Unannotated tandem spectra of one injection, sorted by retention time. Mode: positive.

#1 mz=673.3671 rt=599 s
mz,intensity
599.2613,100
627.2524,56
600.2681,52
655.2880,49
609.2455,44
537.2252,43
583.2693,41
540.8953,34
584.2722,33
538.2290,31
581.2510,31
467.5308,30
535.1800,30
630.3558,30
539.1968,28
158.9664,28
628.2550,27
507.3354,26
226.9509,26
344.1808,25
576.2716,25
423.8371,24
290.9253,24
493.2367,23
524.1943,23
599.4219,23
298.9141,23
329.2379,23
308.8966,22
541.3057,22
613.1495,22
527.1962,22
555.2358,22
609.8774,22
284.2712,21
303.2851,21

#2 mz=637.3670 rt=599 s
mz,intensity
226.9494,100
362.9215,54
430.9134,54
545.2526,49
559.2651,49
565.2719,41
635.4208,40
226.8736,38
619.2933,37
459.2149,32
335.3713,30
620.2994,30
485.1875,28
508.2725,28
517.2618,27
461.1082,27
356.2786,25
458.2415,25
560.2543,25
200.9589,25
431.9320,25
473.2401,25
489.2747,25
505.2446,25
546.2475,25
476.2792,24
566.9714,24
574.2577,24
184.8834,23
513.2213,23
463.4012,22
521.2601,22
550.2631,22
420.2237,22
504.2433,22
549.2600,22

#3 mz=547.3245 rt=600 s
mz,intensity
504.2483,100
473.1948,90
235.1286,88
545.3651,78
487.2169,73
476.2256,68
505.2608,57
519.2818,57
510.3430,55
517.2587,53
532.2484,51
251.1647,48
518.2592,47
488.2533,46
243.9395,45
394.7939,45
503.2032,45
235.1660,44
297.3340,44
464.2758,44
490.2423,44
510.8416,43
509.0987,42
237.1076,41
493.4184,41
226.9458,39
283.1789,39
459.2604,39
411.1251,38
492.2876,38
322.8610,37
447.1714,37
477.2636,37
492.2460,37
543.7764,37
544.4059,37

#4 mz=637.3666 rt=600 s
mz,intensity
158.9608,100
545.2550,92
226.9545,71
574.2460,48
619.2791,48
573.2409,44
535.2747,43
564.2626,38
300.2057,36
634.4167,35
500.2080,35
362.9209,34
294.9406,33
529.4330,33
514.2340,32
430.9084,31
570.9064,31
295.9461,30
299.1931,30
521.2197,30
518.5113,30
560.2659,30
278.8893,29
422.2333,29
390.1779,28
559.2684,28
588.2689,28
552.3332,28
486.2404,27
601.4493,27
133.9926,26
427.2443,26
436.3153,26
549.2652,26
590.2217,26
160.9647,26

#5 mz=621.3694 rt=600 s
mz,intensity
561.2839,100
562.2856,44
534.2603,25
533.2505,24
546.2429,21
593.2736,21
461.2366,19
547.2678,18
407.6909,16
460.2185,16
491.2341,15
619.4223,15
443.3047,14
447.2219,14
473.2349,14
135.0033,13
505.2271,13
184.8855,13
587.5853,13
593.3582,13
504.6504,12
242.9057,12
238.2549,12
284.8051,12
599.3613,11
312.3159,11
357.2485,11
420.2404,11
447.1798,11
601.4848,11
515.2452,11
276.0985,11
340.3563,11
448.6664,11
472.7645,11
516.2438,11

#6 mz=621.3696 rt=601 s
mz,intensity
561.2871,100
562.2864,38
461.2307,22
533.2541,15
593.2703,14
505.2267,13
563.2917,12
459.2205,12
460.2223,10
462.2408,9
594.2792,8
474.2362,8
448.2102,7
506.2233,7
491.2056,7
493.2466,7
263.1192,6
487.2444,6
589.2798,6
606.6248,5
312.3193,5
590.2713,5
226.9477,5
548.2720,5
278.2151,5
591.2951,5
503.2418,5
519.2433,5
575.2798,4
433.2314,4
534.2516,4
284.2982,4
564.2917,4
517.2465,4
537.1154,4
492.2448,4

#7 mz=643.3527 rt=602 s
mz,intensity
640.4301,100
540.2418,73
641.4492,69
462.7892,68
510.8554,67
420.8809,59
419.9100,58
369.2314,56
231.0859,55
200.0969,47
508.1562,47
640.9546,46
537.2076,45
160.0521,44
565.1255,43
229.0729,41
288.9198,41
439.8718,41
606.3842,41
174.0283,40
301.1579,40
429.1299,40
572.4952,40
639.4149,40
539.2526,38
507.1393,30

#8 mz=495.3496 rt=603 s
mz,intensity
226.9518,100
492.5435,34
294.9439,29
270.3056,29
288.9161,25
450.9788,22
492.2697,21
358.9051,21
360.3389,21
444.2141,21
131.0447,20
149.0925,20
429.2741,20
463.2687,20
354.3885,19
436.5064,19
291.8357,19
383.8289,19
428.1330,19
491.7269,19
188.8601,18
242.1062,18
415.2666,18
480.6535,18
107.0058,17
129.1271,17
158.9652,17
424.4480,17
90.9699,17
343.9080,17
361.3292,17
425.8798,17
473.0889,17
344.6685,17

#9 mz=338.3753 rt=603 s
mz,intensity
321.3144,100
303.3034,29
114.0923,20
304.3106,20
109.0979,18
151.1476,18
111.1177,17
153.1257,17
95.0816,15
163.1451,14
170.1532,13
322.3225,13
318.9508,12
111.0834,11
303.3684,11
209.1904,11
254.2524,11
68.0353,10
135.1208,10
204.9815,10
268.2923,10
100.0703,9
197.1860,9
224.1983,9
305.3094,9
223.2262,9
234.2362,9
168.1802,9
164.1483,8
126.1084,8
181.1554,8
93.0700,8
114.0524,8
125.0937,8
129.1112,8
177.1633,8

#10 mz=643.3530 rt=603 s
mz,intensity
430.9254,100
640.4329,89
641.4656,76
539.2369,73
641.3534,64
304.2625,61
540.2372,61
578.3469,59
362.9270,58
255.0741,56
293.1595,56
306.2029,56
442.8815,56
250.8872,55
443.3129,55
472.2626,55
641.6205,55
270.1565,54
285.2653,54
306.1786,53
306.8997,53
317.1057,51
640.9489,51
509.8575,49
551.2487,49
608.3702,49
174.0794,48
438.1916,46
576.3818,46
595.3323,46
158.9640,45
562.2911,45
573.3715,45
583.3004,45
507.1334,36

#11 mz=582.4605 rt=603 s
mz,intensity
580.4926,100
548.3421,86
226.9583,84
243.1817,81
313.1779,80
388.8518,78
147.0007,72
517.3338,70
158.9633,69
244.1445,69
243.1600,67
249.1694,67
252.1305,67
235.1355,66
579.9078,66
268.2923,63
175.1351,61
362.9346,61
242.9180,58
249.1128,58
497.1955,58
514.7890,58
333.2033,56
447.8907,55
579.3069,45
579.4301,39

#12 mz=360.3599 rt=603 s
mz,intensity
226.9535,100
158.9658,35
287.0660,18
158.9941,16
285.8671,16
156.9160,16
349.2159,16
222.9290,15
358.4303,15
358.3625,14
303.1882,13
358.1532,10

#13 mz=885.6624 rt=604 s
mz,intensity
495.2986,100
496.3008,53
413.2674,41
494.5630,40
495.5703,10
497.3049,9
301.1392,8
496.5801,7
271.8893,6
420.1139,6
414.2683,6
494.4309,6
432.9138,5
458.3781,5
498.3289,5
496.0749,5
496.3691,5
883.7964,5
343.8231,5
173.1292,5
214.9712,5
389.8124,5
365.0224,5
365.8098,5
226.9538,4
280.8965,4
451.4057,4
456.8386,4
497.5816,4
882.5983,4
117.0898,4
302.1394,4
412.2514,4
499.3719,4
549.3909,4
430.9082,4

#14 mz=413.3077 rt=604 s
mz,intensity
411.4771,100
301.1426,43
109.0986,38
371.1660,38
410.4684,31
338.3414,27
395.3648,25
343.2591,23
357.3239,21
411.3077,19
189.0232,19
321.3007,18
357.8093,18
343.1411,17
411.3770,16
127.1137,16
151.1379,16
241.1878,16
326.0510,15
411.2287,15
359.7276,15
250.9158,14
326.7987,14
336.0316,14
288.1731,14
311.3427,14
367.1661,14
393.3685,14
343.3144,14
213.1577,13
289.2110,13

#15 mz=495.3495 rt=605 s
mz,intensity
360.3224,100
226.9523,86
242.2818,54
294.9364,54
492.5490,51
271.3204,43
158.9649,42
362.9199,40
361.3306,33
475.3988,30
288.9234,29
194.7656,28
325.6559,28
470.1035,27
281.8546,26
493.3849,25
404.8437,25
453.5095,25
243.2895,24
137.0572,23
451.3722,23
473.1022,23
378.2789,23
382.8748,23
452.4677,23
464.2460,23
199.8269,22
332.2817,22
245.8889,21
270.3095,21
430.9251,21
456.2977,21
119.8708,20
159.0946,20
413.2461,20
449.2990,20

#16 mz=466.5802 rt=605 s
mz,intensity
153.0716,100
270.8177,100
215.0676,82
373.3532,77
214.2493,71
243.2936,71
329.2404,71
394.2605,71
398.8965,67
394.3040,66
451.3029,66
420.9670,62
174.9879,61
316.6632,61
409.4769,57
464.2718,57

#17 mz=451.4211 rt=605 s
mz,intensity
413.2669,100
449.2040,34
133.1028,30
261.0257,28
449.3940,27
178.9902,26
301.1409,25
392.2876,25
397.6576,25
414.2458,24
336.3198,24
383.8292,24
351.3053,23
259.0268,23
339.3406,23
338.3486,20
349.2794,20
351.1710,20
378.7202,20
164.8017,19
196.0423,19
368.8150,19
448.3379,19
414.3384,18

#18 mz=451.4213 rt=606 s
mz,intensity
133.1052,100
183.1214,98
385.1835,90
272.2147,89
311.7435,89
140.0693,85
417.2688,85
429.0895,85
212.0120,79
254.8744,79
414.2787,79
287.2385,77
338.3448,77
413.2683,77
177.1583,75
442.0369,75
448.2457,75
449.3569,75
319.3069,71
437.2641,71
448.8610,69
290.2578,67

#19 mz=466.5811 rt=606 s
mz,intensity
242.2817,100
464.2380,81
431.0660,69
422.2855,64
300.2717,63
452.3751,63
198.2019,60
367.3152,59
442.1624,59
463.3766,59
146.9503,57
424.3299,56
461.2675,56
400.1656,55
451.3224,53
464.5338,52
423.3068,51
401.2450,49
227.0690,48
464.4072,48
205.1500,47
463.7124,40

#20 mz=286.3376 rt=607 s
mz,intensity
284.2937,100
95.0844,7
154.9609,7
188.0683,7
82.0346,6
175.9765,6
207.8262,6
243.8802,6
141.1618,6
151.1528,5
156.8939,5
201.0469,5
161.9560,5
112.0829,5
217.0303,5
223.2534,5
266.2822,5
212.0323,5
109.1033,4
267.2900,4
273.1479,4

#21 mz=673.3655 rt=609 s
mz,intensity
338.3419,100
642.2839,43
643.2827,27
339.3430,22
559.2921,18
599.2674,18
527.2086,16
671.4271,15
560.3062,14
51.9452,12
360.3206,12
542.2479,12
509.1981,12
149.0222,11
541.2186,11
420.3062,11
109.1011,11
447.9170,11
539.2394,11
248.8557,11
111.0803,10
304.3208,10
601.2874,10
336.8347,10
322.3196,10
600.1979,10
354.8311,10
203.0350,9
282.2771,9
628.2500,9
670.5630,9
107.9673,9
334.8329,9
378.9605,9
493.3482,9
538.2327,9

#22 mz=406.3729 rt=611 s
mz,intensity
150.0526,100
404.3148,74
404.2428,72
144.0077,70
152.0638,62
347.1884,62
268.9704,59
355.4077,59
372.2270,59
110.9689,54
270.9810,54
293.2785,50
326.0397,50
375.2273,49
132.9924,47
311.3107,47
365.1362,47

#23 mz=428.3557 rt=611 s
mz,intensity
226.9526,100
101.0017,9
426.7578,8
426.4850,7
252.8727,7
329.2468,7
135.0746,7
425.2918,7
227.9628,6
313.1488,6
426.2030,6
158.9618,6
367.2238,6
411.3054,6
162.9773,6
259.1636,6
362.9289,6
425.4899,6
273.9528,5
294.7381,5
355.9398,5
373.2787,5
386.2367,5
426.3673,5
360.3192,5
227.1652,4

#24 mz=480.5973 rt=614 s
mz,intensity
228.2693,100
397.2542,96
436.4848,94
205.0552,90
169.0274,86
255.1055,86
433.1200,86
141.0525,84
108.8785,76
371.1755,76
478.3044,76
466.8293,75
474.1100,75
478.4567,75
146.1261,73
291.1965,71
478.5132,71
128.9935,69
421.3579,69
256.2955,67

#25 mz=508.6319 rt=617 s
mz,intensity
439.1489,100
306.8910,87
371.1628,70
227.9604,65
483.6545,65
465.1673,63
141.1259,62
369.6669,62
399.2614,61
188.1060,60
352.2525,58
419.8076,58
468.3454,58
158.9663,56
376.1836,56
440.9640,55
491.4017,55
506.4302,55
387.9638,54
506.3177,54
141.0857,52
182.8894,52
239.9837,52
256.2605,52
377.2688,52
335.2545,51
471.7957,51
492.5474,51
256.3019,49
326.9492,49
392.8348,49
463.0627,49
467.1736,49
490.3287,49
506.5198,49
506.5655,49

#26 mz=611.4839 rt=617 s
mz,intensity
336.9216,100
226.9529,85
335.7867,83
158.9716,75
306.8979,70
609.4496,70
430.9201,66
443.8530,60
406.7789,59
272.7000,58
344.8122,58
607.8887,58
473.8243,57
609.3680,57
295.1111,54
499.1534,54
277.1445,53
513.7822,53
413.3707,49
292.8594,47
371.2294,47
254.2832,46
576.3982,42
442.8704,39

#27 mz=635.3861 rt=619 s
mz,intensity
561.2836,100
226.9497,60
563.3044,56
562.2869,54
430.9128,53
362.9260,46
158.9623,33
633.4282,30
461.2317,24
294.9392,22
473.2375,18
607.2842,17
534.2650,14
235.1278,13
564.3054,13
608.3036,12
498.9048,11
533.2576,11
431.9137,11
447.2126,11
363.9278,10
462.2371,10
398.2761,10
535.2711,10
435.2557,10
448.2420,10
478.2505,10
460.2217,10
536.2628,10
432.9164,9
619.2937,9
364.9403,9
515.3124,9
632.4298,8
561.3945,8
570.7963,8

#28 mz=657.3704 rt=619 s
mz,intensity
388.8453,100
585.2836,98
566.8954,82
524.8230,78
158.9626,74
540.2349,72
336.2645,69
456.8407,68
636.9312,66
318.1799,65
140.1396,63
226.9534,63
269.2478,62
341.2083,62
469.1973,62
184.8888,60
227.1614,60
319.1531,60
347.1735,60
590.2935,60
393.2175,57
545.2661,57
249.9108,54
275.0709,54
304.8880,54
335.2255,54
343.1221,54
448.7585,54
517.3378,54
589.5589,54
655.6108,54
655.3436,52
539.2471,49
252.8841,48
484.2105,37

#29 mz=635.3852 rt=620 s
mz,intensity
561.2836,100
562.2880,86
430.9134,71
362.9242,58
226.9512,53
633.4172,35
563.2961,34
460.2243,25
607.2904,20
158.9629,19
533.2535,16
498.8965,15
461.2307,13
589.2779,13
631.4338,12
363.9310,10
364.9229,10
564.3024,10
628.1581,10
431.9820,10
125.0712,9
380.4055,9
465.3558,9
373.1984,8
462.2320,8
547.2686,8
604.4199,8
237.1101,8
449.2514,8
536.2873,8
546.2461,8
475.2674,8
501.9709,8
192.1164,8
226.8044,8
294.9333,8

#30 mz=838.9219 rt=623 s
mz,intensity
226.9499,100
702.8620,33
566.8846,19
430.9181,14
413.2707,13
158.9621,11
362.9260,10
316.8432,10
568.4457,9
227.9539,9
294.9330,8
567.9000,8
271.8956,8
228.9518,7
550.6083,7
381.2873,7
364.9689,6
537.2117,6
565.0919,6
634.8792,6
834.5541,6
351.0511,6
354.9052,6
407.2848,6
433.9946,6
708.7917,6
467.5178,6
704.8835,6
499.3447,6
516.2387,6
182.0938,6
414.2572,6
630.8196,6
709.4540,6
773.4856,6
498.8938,5

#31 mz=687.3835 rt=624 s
mz,intensity
656.3005,100
657.3016,82
541.2122,76
420.8970,59
226.9511,53
555.2396,53
556.2473,53
509.1861,49
353.2616,43
430.9090,40
628.2557,38
158.9639,36
571.2577,36
217.1177,35
437.1881,34
622.8824,34
559.2827,33
349.2640,33
599.2639,33
257.1022,32
611.1949,32
684.4336,32
346.7822,31
381.9909,31
584.2855,31
300.2848,30
560.2785,30
600.2626,30
641.6956,30
685.5375,30
219.1778,29
556.5399,29
615.2599,29
200.9533,28
263.1192,28
598.2532,28

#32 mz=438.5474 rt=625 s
mz,intensity
371.1616,100
249.1503,53
435.7041,53
243.2964,42
357.2030,42
397.7999,42
252.8701,40
214.2569,37
147.0827,36
301.2095,36
175.9523,35
184.8888,35
420.3950,35
226.9515,32
340.9731,32
372.1541,32
288.9196,31
338.3329,30
436.4787,24

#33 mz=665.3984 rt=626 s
mz,intensity
559.2662,100
226.9485,88
560.2756,62
633.3032,61
362.9300,42
158.9723,34
561.2842,33
503.2462,32
578.2864,29
235.1329,28
663.4570,26
634.3124,26
465.2165,24
634.8801,23
549.2855,21
587.2658,19
588.2717,19
362.9722,19
473.2296,18
578.1980,17
661.8821,16
593.2814,16
662.9043,16
197.1439,15
515.2421,15
584.3672,15
430.9100,15
477.2292,14
487.2419,14
252.2630,13
302.2221,13
491.2236,13
545.7402,13
548.8776,13
591.3043,13
296.3224,13

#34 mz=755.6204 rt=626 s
mz,intensity
687.3086,100
689.3326,87
226.9526,83
226.9845,73
753.5237,69
199.9954,65
710.4243,59
582.9059,58
752.4857,58
689.5206,56
284.8250,55
416.4267,55
243.0760,53
416.3049,52
536.7968,52
158.9638,51
242.9259,49
480.7840,48
484.8544,48
672.5053,48
727.5179,48
516.9804,47
670.8397,47
200.9498,46
457.3091,46
498.9002,46
362.9365,45
404.9311,45
549.1526,45
553.7504,45
666.4664,45
599.2512,44
711.5414,42
553.2869,41
655.3137,41
688.6014,41

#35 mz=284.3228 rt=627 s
mz,intensity
240.2428,100
215.7712,97
202.1227,82
218.2009,82
183.1102,71
226.1400,69
198.1846,58
243.8802,58

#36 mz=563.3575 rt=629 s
mz,intensity
226.9500,100
535.2970,71
447.2163,65
435.2523,59
362.9266,52
461.2300,49
536.3058,47
430.9152,39
433.2014,36
158.9637,29
536.2750,28
420.2292,27
462.2372,26
561.2864,23
436.2510,21
547.2696,21
434.2454,21
489.2647,18
507.2784,18
537.2753,18
549.2839,18
519.2366,17
548.2658,17
517.2616,15
534.2623,14
561.3521,14
560.3303,13
561.4056,13
419.2197,13
508.2685,13
490.2711,13
520.2694,12
446.2072,12
425.1322,12
463.2372,12
210.1154,12

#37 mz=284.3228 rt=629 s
mz,intensity
243.8991,100
136.0735,72
253.1363,67
242.1342,66
158.9465,61
144.0819,60
230.2641,55
216.8936,51

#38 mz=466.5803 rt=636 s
mz,intensity
226.9514,100
282.3184,68
412.3637,50
297.0864,46
248.0896,46
270.8628,44
243.2991,40
158.9586,39
463.2978,39
463.7784,39
300.7708,39
269.3063,38
250.8521,37
159.9637,35
352.8126,34
464.5192,34
128.9483,33
169.1955,32
173.0163,32
314.1746,32
345.9989,32
398.9828,32
450.3528,32
461.8745,32
451.2400,31

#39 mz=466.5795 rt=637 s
mz,intensity
226.9565,100
405.2670,75
128.9482,68
253.1768,68
419.2611,63
242.2791,62
265.9568,61
287.8076,59
368.1074,59
429.3310,58
206.0850,55
388.8575,54
464.2404,54
336.7496,52
369.8005,52
94.9115,49
361.2603,49
427.2268,49

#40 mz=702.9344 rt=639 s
mz,intensity
430.9126,100
226.9516,68
362.9288,40
158.9652,40
498.8975,31
294.9397,14
566.8878,14
699.4893,13
499.9007,13
431.9071,12
227.9537,11
701.4021,10
494.5597,9
430.9979,9
507.5816,8
536.5200,8
77.0204,8
585.7771,8
566.9616,7
698.9780,7
308.2358,7
362.8773,7
239.0844,7
352.9025,7
500.9058,7
565.1459,7
185.8857,7
272.0629,6
466.2278,6
87.9624,6
699.6884,6
295.8498,6
434.9483,6
440.3345,6
610.7569,6
247.8924,6

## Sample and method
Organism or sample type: Cyanobacteria
MS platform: maXis
Preparation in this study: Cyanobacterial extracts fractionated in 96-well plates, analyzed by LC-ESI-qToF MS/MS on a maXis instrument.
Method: LC-ESI-qToF MS/MS, maXis
Data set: Cyanobacteria
